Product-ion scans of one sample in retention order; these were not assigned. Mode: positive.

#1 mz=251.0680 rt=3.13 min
85.0251:8 86.0366:7 95.0868:5 106.0200:4 108.0431:10 111.0096:7 135.1156:4 143.0676:6 145.9185:3 151.1201:4 161.0407:6 175.1164:7 176.1081:6 177.0567:6 182.0716:5 203.1374:7 207.0646:6 210.0710:9 219.0806:7 235.1661:7 251.0686:100

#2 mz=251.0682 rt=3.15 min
83.0136:6 93.0685:5 98.9754:5 110.9948:6 114.0541:4 128.0372:5 134.0876:5 151.0733:7 159.0456:6 166.0824:6 167.0549:4 177.0520:6 184.9800:5 187.1191:9 195.0592:6 195.1373:6 197.0904:4 203.1346:5 218.1514:5 221.1504:7 244.9997:7 251.0681:100

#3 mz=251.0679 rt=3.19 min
81.0333:7 85.0267:8 91.0600:11 96.0872:6 105.0199:6 111.0078:17 127.0260:8 129.0208:8 157.1049:7 158.9966:8 163.1132:9 166.0491:41 168.0526:6 173.0971:6 191.0720:6 201.0144:9 207.1345:7 223.0943:9 229.0702:6 232.0863:5 233.1049:6 251.0682:100

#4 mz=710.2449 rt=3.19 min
125.0588:13 147.0428:13 153.0553:100 175.0391:12 177.0556:27 207.0674:67 251.0694:14 265.0848:15 270.0744:25 293.0807:22 321.0786:14 325.1106:24 353.1053:30 365.1054:12 369.1241:11 383.1089:14 468.1301:54 469.1343:20 500.1560:68 501.1546:24 512.1478:13 530.1694:29

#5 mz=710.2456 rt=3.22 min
110.0370:17 145.0278:22 153.0542:87 175.0383:25 177.0550:84 201.0556:15 207.0645:52 251.0674:18 252.0751:16 265.0857:17 293.0858:19 325.1089:16 326.1404:53 327.1414:20 353.1025:39 365.1034:14 468.1307:64 500.1558:100 501.1580:29 530.1671:30 694.2457:51 695.2508:29

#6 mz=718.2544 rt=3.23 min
137.0600:41 149.0605:14 151.0379:28 161.0601:14 163.0745:15 167.0704:23 175.0388:11 177.0537:31 181.0504:30 181.0847:13 191.0709:77 192.0747:14 207.0660:46 209.0813:100 210.0844:12 263.0941:18 325.1102:12 355.1180:14 356.1235:11 387.1455:58 388.1475:20 417.1530:20

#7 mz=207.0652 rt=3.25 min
91.0523:16 117.0348:5 119.0488:44 120.0525:8 129.0425:4 131.0854:4 132.0235:5 135.0411:6 145.0238:5 146.0374:8 147.0426:49 149.0193:4 149.0595:15 153.0879:6 157.0393:14 163.0384:9 175.0401:100 176.0432:10 178.0567:7 179.0695:15 180.0748:6 207.0679:80

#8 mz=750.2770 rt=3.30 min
137.0603:6 175.0648:11 177.0543:6 189.0786:7 190.0850:17 201.0512:5 207.0673:9 209.0807:7 216.1013:7 234.1123:100 235.1156:13 305.0832:7 325.1043:6 337.1084:16 338.1090:6 339.1201:6 371.1483:6 396.1663:15 661.2154:9 747.2447:8 748.2558:8 750.2763:77

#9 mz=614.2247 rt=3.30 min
97.0276:5 119.0498:5 147.0431:14 174.0555:13 175.0379:46 177.0531:16 186.0551:11 207.0650:100 208.0676:10 210.0928:5 228.1021:49 229.1058:11 246.1098:33 247.1173:8 299.0920:12 309.2822:6 345.1721:5 351.1033:9 369.1152:11 611.2963:5 612.2272:5 614.2203:29

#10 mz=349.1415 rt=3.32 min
121.0249:9 130.0410:8 137.0576:13 149.1926:8 151.0795:13 175.0383:11 178.0560:8 179.0538:8 187.1517:11 189.0215:10 189.0499:10 200.9827:8 201.0487:8 201.0908:11 203.1120:8 207.0634:9 217.0025:8 248.1470:8 254.1394:9 270.0937:11 273.0575:9 349.1411:100

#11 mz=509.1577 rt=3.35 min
135.0807:9 145.0288:6 161.0587:7 177.0535:21 219.1059:7 247.1358:8 251.0688:68 252.0707:10 258.1139:15 267.1021:9 269.0827:7 281.0798:100 282.0805:22 287.0777:7 299.0890:27 300.0898:8 315.0683:5 337.0522:5 348.1087:30 349.1165:10 507.1734:8 507.2198:27

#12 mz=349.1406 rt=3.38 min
119.0440:7 121.0253:5 123.1177:5 155.0843:5 168.0571:6 175.0418:7 175.1098:5 191.0732:6 199.1033:5 207.0688:10 243.0946:6 247.1819:6 258.0979:10 259.0865:5 267.1034:5 275.0797:6 293.0799:5 320.0814:8 334.0964:5 334.1758:5 347.1960:5 349.1426:100

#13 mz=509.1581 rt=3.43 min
115.0524:5 121.1012:9 134.0597:30 149.0950:7 162.0557:5 177.0524:13 181.0972:4 207.0648:8 251.0674:53 252.0728:13 253.0755:5 260.1039:5 265.0871:6 269.0698:6 281.0791:100 282.0836:15 289.0543:4 296.1105:6 299.0910:25 345.0999:9 507.1582:6 507.2206:13

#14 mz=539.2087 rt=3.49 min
137.0594:5 207.0652:9 273.0609:4 274.0687:4 281.0797:43 282.0804:9 284.0910:18 285.0977:4 288.0892:5 299.0882:7 300.0893:5 356.1468:6 393.1516:4 435.1592:8 446.1407:7 447.1472:4 453.1721:57 454.1738:18 536.2167:12 537.2069:4 537.2518:4 539.2090:100

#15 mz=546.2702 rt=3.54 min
121.1022:13 153.0528:20 167.0713:13 174.0906:11 181.0858:12 200.1046:13 207.0651:28 218.1178:50 307.0980:24 339.1232:21 340.1278:21 349.1068:11 350.1101:14 367.1128:13 369.1367:11 380.1736:30 381.1353:35 381.1643:13 382.1401:20 528.2612:61 529.2649:27 546.2706:100

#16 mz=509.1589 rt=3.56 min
121.0277:8 145.0282:9 162.0530:9 177.0537:21 191.0729:10 207.0645:7 245.0657:7 251.0667:61 252.0683:12 265.0878:8 269.0775:7 273.0635:7 281.0799:100 282.0814:18 289.0560:8 299.0876:13 300.0938:9 337.0555:10 423.1242:14 506.1653:9 507.2206:57 509.1611:46

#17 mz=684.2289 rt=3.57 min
116.0485:4 134.0596:100 135.0628:10 137.0579:3 152.0689:6 177.0557:3 201.0527:5 205.0480:4 207.0636:3 296.1141:19 297.1171:4 318.0995:2 325.1061:2 375.1107:3 377.6591:4 684.2294:12

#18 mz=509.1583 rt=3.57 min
121.1012:7 162.0566:9 176.0748:5 177.0540:6 191.0694:11 203.1792:6 207.0636:8 242.1185:6 251.0681:53 252.0714:7 265.0812:7 267.1074:6 269.0816:11 281.0784:100 282.0795:26 283.0872:5 299.0877:17 377.6522:14 378.1603:8 423.1266:11 506.6714:5 507.2188:14

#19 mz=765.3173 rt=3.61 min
127.0389:12 151.0767:12 159.1155:17 173.0940:12 177.0536:12 187.1100:20 191.1061:16 205.1215:20 207.0667:18 215.1070:28 233.1171:19 251.1261:17 359.1497:16 377.1604:26 395.1726:100 396.1722:25 413.1839:11 503.1911:13 521.2004:26 539.2154:30 557.2241:62 558.2293:25

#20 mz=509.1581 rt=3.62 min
159.0801:4 187.0355:4 189.1253:4 191.0705:5 193.0879:3 214.0942:5 218.1118:4 251.0675:44 252.0708:7 259.0997:4 261.1118:4 269.0799:6 281.0404:4 281.0796:100 282.0843:18 299.0909:18 300.0916:6 348.1094:3 378.6622:4 386.1779:4 463.2234:3 507.2226:7

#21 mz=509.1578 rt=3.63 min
107.0853:3 137.0692:3 167.1075:3 173.0951:3 185.1147:3 195.0712:4 209.0797:5 243.1519:3 251.0688:52 252.0728:5 258.0813:5 265.0869:3 269.0775:4 281.0786:100 282.0785:14 299.0902:15 300.0967:4 321.0949:3 345.1717:3 369.1149:3 506.2038:3 507.2191:5

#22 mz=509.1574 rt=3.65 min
166.0972:4 178.0566:7 189.0909:7 191.0671:4 195.0820:4 251.0689:49 252.0757:13 261.1188:3 265.0839:5 269.0805:9 270.0819:7 273.0517:5 277.0361:3 281.0789:100 282.0824:14 285.1257:5 299.0919:20 300.0951:5 306.1485:3 353.0341:4 440.0453:4 507.2284:4

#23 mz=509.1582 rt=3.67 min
137.0606:5 151.0872:4 161.0125:5 165.0926:10 207.0660:4 211.0768:3 215.1017:4 251.0684:55 252.0751:5 267.0974:7 269.0807:11 281.0782:100 282.0843:25 299.0878:22 300.0984:4 309.1256:4 331.0663:4 380.1230:4 506.4535:3 506.6599:4 507.2141:12 507.2907:4

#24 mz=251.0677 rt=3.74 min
84.9643:12 98.0309:6 105.0347:13 107.0865:11 123.0409:12 133.1034:8 147.1155:8 178.0604:7 181.0490:7 191.0924:13 193.1211:10 196.0643:11 202.0827:9 203.0607:10 204.0334:9 209.0837:5 221.0590:9 225.0916:15 232.0541:8 244.9983:9 249.1135:6 251.0689:100

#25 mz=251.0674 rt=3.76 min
105.0355:5 120.0449:6 123.0458:6 129.0305:7 146.1037:6 148.0401:6 157.0658:7 161.1270:5 166.0881:4 171.1652:7 177.0925:5 182.7991:7 186.0629:8 188.0747:5 190.1624:6 191.1021:5 212.1212:2 228.0781:6 232.0666:5 251.0682:100

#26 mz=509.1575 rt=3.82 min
95.0841:4 123.1188:4 165.0912:77 166.0929:9 167.0718:3 207.0671:6 251.0680:49 252.0686:16 253.0829:3 265.0832:5 269.0793:14 277.0921:4 281.0784:100 282.0822:20 283.0896:3 289.0547:6 290.0634:4 299.0914:13 322.0748:4 337.2408:5 418.1889:3 507.2246:22

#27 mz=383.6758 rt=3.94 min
130.0652:20 131.0483:4 137.0609:10 153.0561:8 167.0703:8 175.0428:4 178.0787:4 191.0704:5 207.0738:5 213.0847:5 234.0659:4 259.0924:6 271.0957:5 295.0979:5 313.1467:20 314.1462:6 323.0924:12 324.0975:4 355.1167:12 368.6703:8 374.6738:15 383.6771:100

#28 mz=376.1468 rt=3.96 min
116.0693:2 130.0650:45 131.0650:6 152.0715:3 165.0322:2 170.0603:7 205.0700:2 249.0938:2 260.0732:2 261.0959:1 262.0662:2 270.0803:2 274.1018:2 290.0612:2 293.1147:2 321.1207:2 339.0974:2 339.1352:2 363.1451:2 368.0439:2 374.1164:2 376.1470:100

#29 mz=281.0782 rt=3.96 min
95.0840:9 115.0500:10 127.0299:9 138.0611:10 143.0844:9 157.1021:9 158.9959:7 160.1133:12 191.0192:10 196.1134:8 202.0618:12 202.9779:9 219.0427:11 231.0903:9 233.0008:11 240.0644:13 242.1094:13 247.0727:7 248.1333:8 248.8120:9 265.1464:7 281.0807:100

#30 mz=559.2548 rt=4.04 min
85.0304:10 147.0426:9 149.0932:10 150.0589:10 157.0977:10 161.0579:9 175.0396:18 177.0583:18 207.0622:13 213.0934:10 235.1200:11 243.1022:11 249.1402:11 297.1143:9 302.1267:12 325.1514:10 328.1643:17 365.1044:9 367.1537:13 452.1869:10 557.3002:14 559.2553:100

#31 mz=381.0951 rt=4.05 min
153.0207:2 155.0713:2 171.0023:2 203.0311:3 215.0348:2 229.0869:2 257.0816:6 258.0837:3 260.1753:2 271.0956:3 304.0693:3 313.1421:17 314.1511:4 319.0528:2 320.0719:2 328.0847:2 330.0678:2 366.0662:9 367.0772:3 374.6674:2 379.1673:2 381.0970:100

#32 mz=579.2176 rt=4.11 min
146.0605:6 149.0230:7 167.0687:11 173.0515:6 177.0569:13 207.0593:7 238.0739:7 253.0958:20 259.0910:7 271.1073:12 295.1076:49 302.0681:7 313.1180:89 314.1216:34 316.1505:13 331.1277:12 349.1407:100 350.1466:17 351.2150:40 475.1754:13 497.1473:6 561.1874:6

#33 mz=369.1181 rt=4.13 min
119.0474:50 129.0704:13 134.0493:12 173.0677:14 175.0400:26 178.0632:12 194.1359:11 205.0735:12 207.0630:100 219.0532:11 229.0886:12 237.1653:11 238.0792:14 264.0872:16 281.1509:15 288.0823:14 293.0983:12 293.1171:19 323.0675:14 345.0992:12 353.1295:17 367.1833:16

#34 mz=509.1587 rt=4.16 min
85.0264:3 99.0445:3 162.0548:4 181.0510:4 209.0877:4 243.1387:4 251.0683:39 252.0699:8 260.0962:4 265.0862:6 269.0778:13 270.0770:5 281.0782:100 282.0805:20 283.0872:5 289.0516:7 299.0899:17 300.0858:4 307.0968:3 413.1418:3 423.2382:3 507.2212:14

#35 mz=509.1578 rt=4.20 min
109.1001:3 161.0609:3 166.0952:3 185.1174:3 207.0671:4 229.0884:3 241.1260:3 251.0671:53 252.0729:12 259.0869:3 259.1688:3 267.1011:3 269.0788:16 281.0788:100 282.0809:18 283.0848:4 289.0530:7 292.0943:3 299.0873:18 463.2278:10 465.2469:4 507.2204:35

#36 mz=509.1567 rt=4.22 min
102.0539:3 137.0597:4 191.0780:3 228.0929:3 251.0679:64 252.0723:20 259.0970:7 265.0874:7 269.0770:12 270.0783:3 271.0602:4 280.1330:7 281.0804:100 282.0807:21 289.0557:4 298.0473:3 299.0877:26 300.0923:6 405.2344:4 473.2878:3 506.2091:5 507.2209:37

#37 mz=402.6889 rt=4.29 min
130.0647:18 131.0687:1 159.0904:1 170.0620:2 247.1210:1 262.0884:1 289.0292:1 297.1267:1 311.1335:1 329.1472:1 331.1468:1 331.6526:2 332.1480:1 338.1607:3 339.1559:2 340.1607:1 353.1617:3 353.6593:2 388.6918:5 389.1897:2 394.1910:1 402.6893:100

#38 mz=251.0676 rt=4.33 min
93.0497:5 186.0856:5 193.0849:7 195.0643:10 195.0960:9 199.0793:6 207.0707:12 226.9642:10 229.9214:7 251.0689:100

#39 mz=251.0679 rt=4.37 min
87.0792:7 105.0709:7 113.0643:9 119.0874:8 144.0940:7 147.1169:9 162.0920:6 166.0947:5 181.0815:11 183.0399:8 187.0792:4 199.0661:6 223.0756:8 232.1448:3 236.0833:6 238.0879:8 241.0497:7 251.0682:100

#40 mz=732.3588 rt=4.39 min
131.0895:14 145.0557:15 175.0360:18 177.0528:24 179.1103:13 197.0970:12 207.0655:21 207.1235:12 219.0644:11 229.0806:14 251.0653:12 259.0907:15 281.0766:27 325.1027:12 345.1512:11 396.0764:14 403.1954:15 411.1054:100 412.1094:15 481.7383:12 563.1634:12 732.3676:59

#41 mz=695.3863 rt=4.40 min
137.0611:5 155.0818:8 159.0900:11 172.1140:6 177.0548:16 185.1304:6 207.0659:30 219.0122:6 256.1402:13 257.1495:5 284.1388:35 306.1413:6 341.1589:7 355.1751:25 356.1798:14 367.1673:8 468.2566:10 483.2365:12 596.3138:12 667.3957:15 668.3964:8 695.3882:100

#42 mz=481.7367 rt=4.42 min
124.1036:4 199.1488:6 217.1602:6 223.0931:29 224.0943:4 229.0880:6 243.0293:4 251.0675:79 252.0721:12 259.0976:9 269.0802:13 273.0995:4 371.6853:4 379.2074:5 396.1876:3 458.7327:4 467.7294:7 472.7327:10 473.2411:9 475.2457:8 480.1718:4 481.7370:100

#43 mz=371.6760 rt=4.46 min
133.0326:7 159.0394:8 176.0861:10 187.0435:7 207.0626:8 208.0709:8 225.8657:7 256.0572:7 271.0591:35 280.1483:8 286.0792:32 304.0158:7 313.6594:7 314.0806:26 330.0972:11 342.0723:28 345.0627:8 349.6687:10 353.1096:9 359.0767:14 360.0892:16 371.6779:100

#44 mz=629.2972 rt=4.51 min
85.0306:25 120.0799:84 128.1029:37 146.0597:72 182.0872:25 191.0717:30 209.0851:36 223.0797:38 265.0843:44 287.0452:22 293.1294:62 294.1383:22 301.0734:76 309.1234:27 329.1480:64 367.1189:23 397.0811:23 398.1161:23 474.2078:83 475.2030:37 627.2979:29 629.3012:100

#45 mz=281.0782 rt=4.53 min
95.0861:10 98.9758:10 107.0868:10 111.0465:10 115.0725:8 121.0619:8 141.0222:12 178.1075:10 188.1199:9 196.1106:25 207.0998:13 218.9944:9 220.1220:9 220.1427:13 224.1097:10 225.0802:10 238.0510:11 242.0788:9 258.0833:10 260.1264:12 270.0822:10 281.0815:100

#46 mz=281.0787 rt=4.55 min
102.9724:11 144.0349:9 147.0655:12 156.0048:7 159.0370:9 166.0760:9 175.0079:8 193.9974:5 201.1036:7 206.0439:12 213.0486:5 221.1156:7 223.0942:6 229.0505:8 253.0074:7 258.0789:7 261.2209:5 263.2078:6 270.1196:8 279.1953:7 281.0797:100

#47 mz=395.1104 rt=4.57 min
127.0381:10 145.1048:12 146.0965:11 149.1318:14 163.1483:13 165.0899:25 187.1440:13 216.1389:10 217.0474:13 267.0786:12 293.1778:12 304.0841:13 331.0433:11 336.0410:15 345.1713:10 348.1655:14 349.0578:20 363.1260:11 386.1149:11 393.1793:17 393.3033:11 395.1135:100

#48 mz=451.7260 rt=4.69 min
209.0777:1 223.0825:1 229.0863:1 261.1157:1 267.1396:1 310.1476:1 315.6665:1 345.1218:1 345.6667:3 352.6792:3 353.1747:3 381.1883:2 388.1997:4 389.2000:1 402.2077:2 404.1923:1 429.2110:1 437.7277:5 438.2281:4 438.7327:1 442.7198:1 451.7254:100

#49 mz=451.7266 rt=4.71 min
205.0915:1 248.0954:1 294.1407:1 296.1325:1 315.6699:1 337.6501:1 345.6685:4 352.6760:2 353.1722:2 364.1907:1 366.6804:1 381.1882:2 388.1935:3 389.2007:2 393.6988:1 402.2104:2 409.7034:1 416.2178:2 437.7258:6 438.2287:3 438.7284:1 451.7267:100

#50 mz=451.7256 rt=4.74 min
130.0645:1 239.0961:2 281.1063:1 296.1453:2 311.0676:2 331.1483:1 332.6599:1 345.6692:4 352.6739:3 353.1782:1 353.6764:1 354.6779:1 380.6967:1 381.6797:1 388.6905:1 402.2145:2 409.6916:2 423.7319:2 429.2405:2 437.7300:3 442.7224:1 451.7265:100

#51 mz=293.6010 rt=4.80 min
131.0471:5 143.0906:5 151.1125:5 191.0428:7 193.0903:5 202.1236:6 205.0570:6 211.0425:5 233.0543:13 237.0472:10 247.1626:7 251.0682:100 252.0698:16 253.0731:16 253.1609:5 261.1109:7 264.0723:9 268.0930:6 271.0788:5 273.1649:6 280.0553:6 282.0893:38

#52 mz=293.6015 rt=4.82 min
95.0102:12 115.0515:8 164.8229:10 167.0866:7 173.0585:9 178.0426:7 192.0810:8 195.1356:9 207.0709:8 211.0867:9 216.0825:8 236.0882:10 247.0699:10 248.0847:10 250.0847:8 251.0696:100 252.0721:46 264.0836:7 269.0706:13 273.0917:10 273.1206:8 282.0967:66

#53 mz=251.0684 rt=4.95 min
107.0478:6 109.0919:6 123.0687:4 131.0483:4 175.9671:4 187.0879:5 195.0625:9 208.0540:7 211.0618:4 217.1894:5 223.0394:5 248.0966:7 251.0703:100

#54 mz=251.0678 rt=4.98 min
82.0802:8 107.0452:5 137.0665:3 163.0701:4 185.0156:7 185.0582:4 193.1320:8 195.0680:15 207.0372:7 216.0230:4 233.1567:6 235.0388:6 249.3112:3 251.0703:100

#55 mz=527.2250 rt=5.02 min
109.1037:3 135.0724:3 175.0388:4 229.0853:5 251.1336:3 265.0871:6 266.0866:4 267.0989:16 279.1490:2 281.0790:11 282.0326:2 292.1173:3 299.0855:5 323.1375:3 420.1203:3 422.6997:3 437.7330:2 454.0729:4 483.2381:7 493.6599:3 525.3492:3 527.2278:100

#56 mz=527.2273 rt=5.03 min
131.0826:6 153.0790:4 175.0375:7 265.0896:6 266.0855:5 267.1011:32 272.0578:5 274.1317:5 281.0809:46 282.1131:4 290.0712:4 299.0903:13 301.0736:6 332.1337:4 341.1230:5 367.2439:6 371.1029:4 412.1002:5 443.1554:5 483.2378:9 525.2700:5 527.2286:100

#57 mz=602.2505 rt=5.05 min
81.0312:2 145.0287:3 177.0538:18 242.0442:3 243.1713:4 248.1269:3 265.1559:5 281.0716:2 284.0606:2 295.0457:2 308.0582:3 310.1059:11 324.1243:3 338.1013:14 339.1052:4 345.2422:14 346.2443:2 349.1391:4 488.1706:4 514.1512:3 515.1523:3 602.2516:100

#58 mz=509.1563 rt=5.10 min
184.0791:2 185.1184:3 229.0857:3 251.0682:47 252.0746:4 253.0835:3 265.0849:6 269.0771:4 269.1033:4 279.1883:2 281.0785:100 282.0824:13 283.0842:2 298.0652:3 299.0883:16 300.1046:2 313.2114:2 390.1300:2

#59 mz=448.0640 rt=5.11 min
136.0227:3 165.9776:8 194.0095:100 195.0118:10 196.0048:11 281.0771:41 282.0843:6 448.0641:23

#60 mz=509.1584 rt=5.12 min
85.0220:2 112.9889:2 185.1186:4 229.0857:5 251.0074:3 251.0311:2 251.0685:41 252.0738:8 259.0934:6 260.1009:3 266.0919:2 267.1012:3 269.0652:3 270.0822:2 281.0224:2 281.0792:100 282.0835:24 290.0768:2 299.0893:10 300.0938:5 395.1102:2 461.6942:3

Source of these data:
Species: Citrus sinensis
Acquired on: maXis 4G
Preparation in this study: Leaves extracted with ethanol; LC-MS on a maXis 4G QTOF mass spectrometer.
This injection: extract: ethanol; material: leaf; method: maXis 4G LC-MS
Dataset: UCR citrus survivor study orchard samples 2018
